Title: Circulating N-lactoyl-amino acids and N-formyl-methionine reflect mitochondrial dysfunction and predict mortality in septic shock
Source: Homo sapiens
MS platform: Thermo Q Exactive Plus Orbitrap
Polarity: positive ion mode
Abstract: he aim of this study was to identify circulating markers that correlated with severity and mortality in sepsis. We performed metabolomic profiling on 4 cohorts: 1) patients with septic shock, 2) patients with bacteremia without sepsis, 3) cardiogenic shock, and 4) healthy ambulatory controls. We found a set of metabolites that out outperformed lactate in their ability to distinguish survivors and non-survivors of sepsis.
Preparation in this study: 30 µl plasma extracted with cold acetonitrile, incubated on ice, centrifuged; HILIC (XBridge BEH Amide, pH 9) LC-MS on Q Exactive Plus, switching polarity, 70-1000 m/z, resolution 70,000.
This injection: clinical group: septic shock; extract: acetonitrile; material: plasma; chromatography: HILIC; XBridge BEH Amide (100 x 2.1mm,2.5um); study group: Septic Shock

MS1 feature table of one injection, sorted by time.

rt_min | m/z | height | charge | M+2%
3.88 | 257.226 | 1.0e6 | 1 | -
3.88 | 298.115 | 5.2e5 | - | -
3.88 | 82.945 | 2.5e5 | - | -
3.88 | 206.118 | 2.2e5 | - | -
3.88 | 360.069 | 1.9e5 | - | -
3.88 | 125.071 | 1.8e5 | - | -
3.88 | 535.288 | 1.7e5 | - | -
3.88 | 96.922 | 1.6e5 | - | -
3.88 | 249.021 | 1.6e5 | - | -
3.88 | 710.378 | 1.5e5 | - | -
3.88 | 137.046 | 1.4e5 | - | -
3.88 | 346.064 | 1.4e5 | - | -
3.88 | 533.272 | 1.3e5 | - | -
3.88 | 452.301 | 1.1e5 | - | -
3.88 | 196.865 | 9.5e4 | - | -
3.88 | 343.006 | 9.1e4 | - | -
3.88 | 549.267 | 9.1e4 | - | -
3.88 | 503.225 | 8.3e4 | - | -
3.88 | 170.081 | 8.1e4 | - | -
3.88 | 188.092 | 8.0e4 | - | -
3.88 | 834.320 | 7.7e4 | - | -
3.88 | 291.120 | 7.5e4 | - | -
3.88 | 138.907 | 7.3e4 | - | -
3.88 | 345.003 | 7.0e4 | - | -
3.88 | 287.100 | 6.6e4 | - | -
3.88 | 173.129 | 6.6e4 | - | -
3.88 | 409.147 | 6.5e4 | - | -
3.88 | 530.333 | 6.1e4 | - | -
3.88 | 553.294 | 6.0e4 | - | -
3.88 | 98.919 | 5.4e4 | - | -
3.88 | 287.160 | 5.2e4 | - | -
3.88 | 317.247 | 5.2e4 | - | -
3.88 | 310.026 | 5.1e4 | - | -
3.88 | 718.022 | 5.0e4 | - | -
3.88 | 524.370 | 4.9e4 | - | -
3.88 | 341.009 | 4.7e4 | - | -
3.88 | 112.896 | 4.7e4 | - | -
3.88 | 716.025 | 4.4e4 | - | -
3.88 | 101.035 | 4.3e4 | - | -
3.90 | 168.066 | 3.7e5 | - | -
3.90 | 245.096 | 2.1e5 | - | -
3.90 | 294.052 | 2.0e5 | - | -
3.90 | 291.068 | 1.3e5 | - | -
3.90 | 510.306 | 1.2e5 | - | -
3.90 | 172.072 | 8.6e4 | - | -
3.90 | 529.294 | 7.8e4 | - | -
3.90 | 263.139 | 6.9e4 | - | -
3.90 | 635.211 | 5.4e4 | - | -
3.90 | 274.165 | 5.0e4 | - | -
3.92 | 608.274 | 2.3e5 | 1 | -
3.92 | 186.113 | 1.8e5 | - | -
3.92 | 171.063 | 1.5e5 | - | -
3.92 | 263.103 | 1.5e5 | - | -
3.92 | 436.252 | 1.0e5 | - | -
3.92 | 134.027 | 7.1e4 | - | -
3.92 | 613.229 | 6.4e4 | - | -
3.92 | 237.087 | 5.5e4 | - | -
3.92 | 571.249 | 5.0e4 | - | -
3.94 | 152.071 | 3.0e5 | - | -
3.94 | 313.101 | 9.4e4 | - | -
3.94 | 285.085 | 6.6e4 | - | -
3.94 | 140.904 | 5.0e4 | - | -
3.94 | 134.060 | 4.3e4 | - | -
3.97 | 100.076 | 3.4e5 | - | -
3.97 | 501.263 | 2.8e5 | 1 | -
3.97 | 191.107 | 2.0e5 | - | -
3.97 | 174.113 | 1.9e5 | - | -
3.97 | 425.142 | 1.6e5 | - | -
3.97 | 173.096 | 1.5e5 | - | -
3.97 | 300.181 | 1.2e5 | - | -
3.97 | 238.071 | 1.0e5 | - | -
3.97 | 416.593 | 7.4e4 | - | -
3.97 | 550.228 | 6.9e4 | - | -
3.97 | 136.048 | 6.6e4 | - | -
3.99 | 183.069 | 5.2e5 | 1 | 5
3.99 | 534.197 | 3.4e5 | 1 | -
3.99 | 205.051 | 2.8e5 | - | -
3.99 | 556.179 | 7.7e4 | - | -
3.99 | 160.133 | 7.5e4 | - | -
3.99 | 625.352 | 6.9e4 | - | -
3.99 | 275.106 | 6.7e4 | - | -
3.99 | 367.139 | 6.2e4 | - | -
3.99 | 385.150 | 5.6e4 | - | -
4.01 | 302.196 | 5.6e5 | 1 | -
4.01 | 542.290 | 5.0e5 | 1 | -
4.01 | 104.992 | 2.7e5 | - | -
4.01 | 73.076 | 1.6e5 | - | -
4.01 | 251.128 | 9.0e4 | - | -
4.01 | 158.154 | 6.0e4 | - | -
4.01 | 97.040 | 5.8e4 | - | -
4.01 | 107.967 | 4.7e4 | - | -
4.03 | 252.196 | 1.0e6 | 2 | -
4.03 | 476.337 | 8.1e5 | 1 | 6
4.03 | 428.301 | 7.9e5 | 1 | 21
4.03 | 244.154 | 6.2e5 | 1 | -
4.03 | 307.020 | 1.5e5 | - | -
4.03 | 372.058 | 1.1e5 | - | -
4.03 | 111.092 | 1.1e5 | - | -
4.03 | 200.997 | 9.7e4 | - | -
4.03 | 380.256 | 7.7e4 | - | -
